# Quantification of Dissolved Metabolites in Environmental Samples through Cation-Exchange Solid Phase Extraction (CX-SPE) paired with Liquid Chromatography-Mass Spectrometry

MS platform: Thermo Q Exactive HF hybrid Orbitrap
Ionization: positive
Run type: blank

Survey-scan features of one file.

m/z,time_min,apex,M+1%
144.113,9.81,8.2e4,-
116.082,9.81,8.1e4,-
146.093,9.81,8.0e4,-
117.103,9.81,7.8e4,-
99.067,9.81,7.8e4,-
143.082,9.81,7.7e4,-
170.093,9.81,7.1e4,-
208.119,9.81,7.0e4,-
141.077,9.81,6.8e4,-
183.124,9.81,6.7e4,-
179.093,9.81,6.7e4,-
114.067,9.81,6.6e4,-
130.134,9.81,6.6e4,-
178.109,9.81,6.6e4,-
155.129,9.81,6.3e4,-
155.093,9.81,6.3e4,-
156.113,9.81,6.2e4,-
127.098,9.81,6.0e4,-
194.104,9.81,5.9e4,-
217.120,9.81,5.6e4,-
113.083,9.81,5.4e4,-
152.118,9.81,5.4e4,-
138.066,9.81,5.3e4,-
100.051,9.81,5.2e4,-
165.077,9.81,5.0e4,-
172.108,9.81,4.7e4,-
157.109,9.81,4.7e4,-
177.114,9.81,4.7e4,-
154.134,9.81,4.7e4,-
170.129,9.81,4.5e4,-
193.109,9.81,4.5e4,-
153.077,9.81,4.4e4,-
205.109,9.81,4.3e4,-
220.119,9.81,4.2e4,-
192.124,9.81,4.1e4,-
197.104,9.81,4.1e4,-
206.104,9.81,4.0e4,-
155.082,9.81,3.9e4,-
158.129,9.81,3.8e4,-
180.113,9.81,3.8e4,-
204.125,9.81,3.7e4,-
196.119,9.81,3.7e4,-
142.134,9.81,3.6e4,-
211.120,9.81,3.6e4,-
167.129,9.81,3.5e4,-
171.124,9.81,3.5e4,-
141.066,9.81,3.5e4,-
197.140,9.81,3.2e4,-
185.104,9.81,3.2e4,-
234.135,9.81,3.2e4,-
222.135,9.81,3.1e4,-
159.113,9.81,3.0e4,-
199.119,9.81,3.0e4,-
137.108,9.81,3.0e4,-
169.145,9.81,3.0e4,-
183.088,9.81,2.8e4,-
224.114,9.81,2.8e4,-
219.099,9.81,2.8e4,-
116.119,9.81,2.7e4,-
200.103,9.81,2.7e4,-
409.105,9.81,2.7e4,-
173.104,9.81,2.6e4,-
155.118,9.81,2.5e4,-
100.040,9.81,2.5e4,-
182.093,9.81,2.5e4,-
131.118,9.81,2.4e4,-
191.093,9.81,2.4e4,-
187.119,9.81,2.3e4,-
178.098,9.81,2.2e4,-
251.991,9.81,2.2e4,-
289.176,9.81,1.9e4,-
146.118,9.83,3.0e4,-
475.143,9.83,2.9e4,-
152.071,9.83,2.3e4,-
525.106,9.83,2.0e4,-
143.118,9.84,5.8e4,-
88.088,9.84,4.6e4,-
370.963,9.84,2.7e4,-
161.082,9.84,2.4e4,-
135.067,9.84,2.2e4,-
166.087,9.84,2.2e4,-
218.103,9.84,2.2e4,-
462.143,9.84,2.2e4,-
152.093,9.84,2.1e4,-
86.072,9.84,2.1e4,-
124.040,9.84,1.9e4,-
98.097,9.84,1.7e4,-
521.217,9.86,3.4e4,-
340.619,9.86,3.2e4,-
180.088,9.86,2.3e4,-
156.991,9.86,2.3e4,-
191.129,9.86,2.1e4,-
316.015,9.86,1.7e4,-
550.709,9.88,2.7e4,-
429.700,9.88,2.5e4,-
153.066,9.88,2.5e4,-
313.144,9.88,2.0e4,-
467.147,9.89,9.3e4,-
158.081,9.89,2.3e4,-
224.092,9.89,2.1e4,-
316.188,9.89,2.0e4,-
335.158,9.89,1.9e4,-
164.107,9.89,1.7e4,-
218.139,9.91,2.4e4,-
224.100,9.91,2.2e4,-
150.113,9.91,1.9e4,-
143.154,9.91,1.8e4,-
89.035,9.92,1.5e5,-
175.108,9.92,2.6e4,-
277.200,9.92,2.3e4,-
111.017,9.92,2.1e4,-
340.042,9.92,2.0e4,-
168.077,9.92,1.7e4,-
106.053,9.94,5.0e4,-
176.092,9.94,2.7e4,-
209.154,9.94,1.9e4,-
198.149,9.94,1.9e4,-
128.071,9.94,1.6e4,-
89.108,9.95,2.4e4,-
103.956,9.95,1.7e4,-
107.050,9.99,8.8e4,-
403.594,9.99,2.4e4,-
226.054,9.99,1.6e4,-
126.055,9.99,1.5e4,-
162.113,10.00,4.7e4,-
139.098,10.00,4.4e4,-
112.062,10.02,5.1e4,-
84.045,10.02,2.4e4,-
185.140,10.02,2.2e4,-
361.603,10.02,2.2e4,-
108.081,10.02,2.1e4,-
379.592,10.02,2.0e4,-
154.050,10.02,1.9e4,-
489.992,10.02,1.6e4,-
166.975,10.03,9.1e4,-
298.177,10.03,2.3e4,-
210.059,10.03,2.0e4,-
489.129,10.03,2.0e4,-
108.045,10.03,1.7e4,-
352.047,10.05,3.7e4,-
229.199,10.05,1.8e4,-
120.081,10.05,1.8e4,-
397.398,10.06,2.3e4,-
197.031,10.06,2.1e4,-
353.207,10.06,2.1e4,-
178.987,10.06,2.0e4,-
515.988,10.06,2.0e4,-
545.124,10.06,1.9e4,-
563.080,10.06,1.7e4,-
213.094,10.08,1.2e5,-
256.059,10.08,8.2e4,-
96.056,10.08,5.2e4,-
275.104,10.08,3.0e4,-
136.076,10.08,2.4e4,-
131.163,10.08,1.9e4,-
176.140,10.08,1.8e4,-
110.080,10.08,1.7e4,-
130.061,10.08,1.6e4,-
120.056,10.10,3.3e4,-
128.057,10.10,3.2e4,-
177.114,10.10,2.3e4,-
160.133,10.10,1.9e4,-
98.985,10.10,1.8e4,-
252.138,10.10,1.7e4,-
492.238,10.10,1.7e4,-
302.306,10.10,1.6e4,-
368.601,10.11,3.8e4,-
135.044,10.11,2.2e4,-
227.139,10.11,1.8e4,-
227.698,10.13,1.9e4,-
131.126,10.13,1.7e4,-
217.107,10.14,1.9e4,-
181.097,10.16,1.9e4,-
371.093,10.17,1.9e4,-
68.050,10.17,1.8e4,-
226.108,10.17,1.6e4,-
205.090,10.19,8.9e4,-
89.108,10.19,2.1e4,-
114.103,10.21,1.0e5,-
130.098,10.21,8.7e4,-
158.093,10.21,5.5e4,-
469.705,10.21,3.3e4,-
155.093,10.21,2.9e4,-
432.238,10.21,2.7e4,-
102.075,10.21,2.5e4,-
193.109,10.21,2.4e4,-
208.119,10.21,2.3e4,-
202.108,10.21,2.1e4,-
84.081,10.21,2.0e4,-
257.165,10.21,1.9e4,-
247.166,10.21,1.8e4,-
86.072,10.21,1.7e4,-
187.144,10.22,3.0e4,-
475.705,10.22,2.6e4,-
236.150,10.22,2.1e4,-
275.278,10.22,2.0e4,-
266.173,10.22,1.7e4,-
170.097,10.22,1.5e4,-
539.227,10.24,7.7e4,-
430.024,10.24,2.9e4,-
